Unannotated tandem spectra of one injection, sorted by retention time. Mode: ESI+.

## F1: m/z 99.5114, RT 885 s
97.0087 100
88.0043 84
78.9993 23
87.0059 22
97.0308 19
79.0159 17
89.0027 16
77.9977 14
96.0082 13
98.0075 12
84.9932 12
85.0217 12
79.9967 11
92.9977 3

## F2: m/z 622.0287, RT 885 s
622.0322 100
540.0140 11
232.9293 6
558.0189 5
287.9478 5
243.9376 4
229.9197 4
289.9472 4
540.0588 4
267.9424 4
455.9862 4
311.9435 4
534.4086 4
212.9150 4
477.9937 3
351.1457 3
526.4731 3
245.9366 3
371.9621 3
411.9832 3
509.3438 3
555.4377 3

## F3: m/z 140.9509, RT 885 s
140.9507 100
84.9598 32
98.9661 16
96.9716 14
118.9652 13
82.0226 13
132.9480 13
130.0350 10
99.9478 10
112.9686 9
130.9478 9
110.9396 8
100.9389 8
115.9660 7
124.0407 7
131.9556 7
113.9697 7
116.0474 6
90.9462 6
110.9575 6
126.9702 6
97.9664 5

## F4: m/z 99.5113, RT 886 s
97.0102 100
88.0034 90
96.0078 75
77.9986 42
89.0028 38
78.9975 37
87.0027 30
98.0027 27
89.9610 15
79.9960 15
90.9480 15
79.0162 12
88.0204 12
97.9169 8

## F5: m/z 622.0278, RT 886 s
622.0258 100
540.0111 11
393.9633 5
228.9066 5
274.9290 5
248.9736 4
210.9160 4
475.9869 4
331.9525 4
477.9702 4
558.0233 4
164.9567 3
246.9169 3
558.1575 3
287.9409 3
227.9251 3
269.9378 3
395.9631 3
292.9260 3
332.9416 3
542.4541 3
166.9512 3

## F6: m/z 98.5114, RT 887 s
87.0039 100
96.0087 66
96.0342 21
88.0213 19
88.0032 16
97.0074 16
77.9980 13
94.0260 7
86.0051 7
79.0961 5
78.9986 4

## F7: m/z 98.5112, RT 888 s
87.0026 100
96.0102 79
88.0034 52
97.0088 46
77.9970 19
76.0171 17
86.0037 12
87.0405 11
76.9349 7

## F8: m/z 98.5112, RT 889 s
87.0033 100
96.0088 57
77.9989 18
96.0311 14
88.0035 13
95.0145 8
97.0085 7
78.0209 7
81.9631 7
88.0237 4

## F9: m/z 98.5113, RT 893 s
87.0028 100
96.0081 45
77.9980 18
97.0084 10
82.9950 9
85.0218 3
87.0291 2

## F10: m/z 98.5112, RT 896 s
87.0032 100
96.0085 84
77.9977 27
95.0104 10
86.0064 7
82.9936 5
97.0087 4
94.0179 3
88.0049 2
96.0296 2

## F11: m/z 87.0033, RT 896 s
86.0061 100
87.0028 64

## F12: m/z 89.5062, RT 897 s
87.0035 100
77.9972 16
81.9361 8
88.0027 4
86.0065 4
82.9958 3
77.0006 3
78.9985 2

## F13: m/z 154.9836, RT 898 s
113.9623 100
131.9743 39
111.9702 14
129.9798 12
115.9410 9
90.9452 9
100.9418 8
141.9590 7
148.9755 7
153.0539 6
95.9738 6
114.9672 5
146.9769 5
115.9573 5
101.9418 5
130.9636 5
143.9234 5
153.0781 5
123.0335 5
142.9530 5
106.9892 5
112.0762 4

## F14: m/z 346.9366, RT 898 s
282.8834 100
246.8618 91
264.8734 58
190.8704 43
172.8595 37
208.8790 33
278.8975 28
197.8956 25
215.8997 22
260.8939 22
323.9148 22
265.8738 20
335.4016 19
226.8969 18
117.9588 17
308.8972 17
200.8682 17
303.9022 16
262.8999 14
282.8503 14
286.2148 14
143.8546 12

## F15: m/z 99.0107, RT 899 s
87.0035 100
96.0082 33
77.9980 23
86.0067 9
82.9961 7
99.0138 5
90.9474 3
81.9354 3
77.0017 3

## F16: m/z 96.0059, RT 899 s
87.0030 100
96.0082 34
77.9978 7
82.9971 7
94.0642 5
81.9366 5
86.0056 5
90.9882 3
75.9417 3
86.9698 3
79.9398 3
81.0348 2
88.9488 2

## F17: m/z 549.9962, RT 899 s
526.9904 100
527.4922 30
508.9821 20
470.9843 11
517.9860 10
133.9700 9
527.9864 9
115.9598 9
509.4811 8
536.9921 6
525.9923 6
321.9252 5
250.9110 5
515.4852 4
538.5092 4
341.9348 4
151.9792 4
247.9353 4
155.9803 3
518.9826 3
229.9241 3
509.9875 3

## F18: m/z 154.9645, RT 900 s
113.9631 100
131.9729 20
132.9751 11
142.9757 11
112.9514 10
132.9577 9
100.9466 9
135.9422 9
129.0098 8
131.9532 7
115.9402 7
141.9537 7
123.0270 7
99.9469 6
83.9731 6
114.9714 6
134.0073 6
111.9712 6
93.0342 5
142.9266 5
120.9673 5
153.0552 5

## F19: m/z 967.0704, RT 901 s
922.0124 100
789.9920 24
923.0099 20
677.9653 11
808.0142 9
533.1290 7
911.2955 6
250.9134 6
619.1201 5
901.9767 5
545.9514 5
565.9626 5
171.0039 5
606.5839 5
678.9929 5
675.9990 5
919.8954 5
365.8966 5
489.0955 5
618.3248 5
653.0225 5
174.9872 5

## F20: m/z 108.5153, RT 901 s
87.0034 100
77.9980 28
96.0086 25
81.9373 7
99.9475 5
105.0138 5
88.9307 5
97.0095 4
82.9954 3
95.0107 3
86.0064 3
88.0038 2
99.0121 2
90.9458 2
106.0145 2

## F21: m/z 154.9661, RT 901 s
113.9626 100
131.9737 20
130.9644 11
90.9454 7
111.9649 6
141.9703 6
112.9573 5
148.9785 5
121.0375 5
150.9698 5
110.0343 5
153.0521 5
140.9485 4
92.8961 4
126.9514 4
135.9293 4
109.9385 4
87.9444 4
114.9619 4
152.9553 4
115.9420 4
84.9407 4

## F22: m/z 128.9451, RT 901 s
128.9491 100
113.9648 31
89.9377 22
90.9474 13
90.9030 12
127.0399 12
117.0075 10
102.0897 9
106.0348 9
115.9413 9
111.9663 9
99.0018 8
116.9709 8
118.9452 7
80.9426 6
84.9585 6
103.0555 6
106.9424 6
118.9082 4
80.0701 4
98.9544 4
104.0194 3

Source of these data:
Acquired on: maXis 4G
Run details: run type: blank
Study: Nobel twin study blood plasma
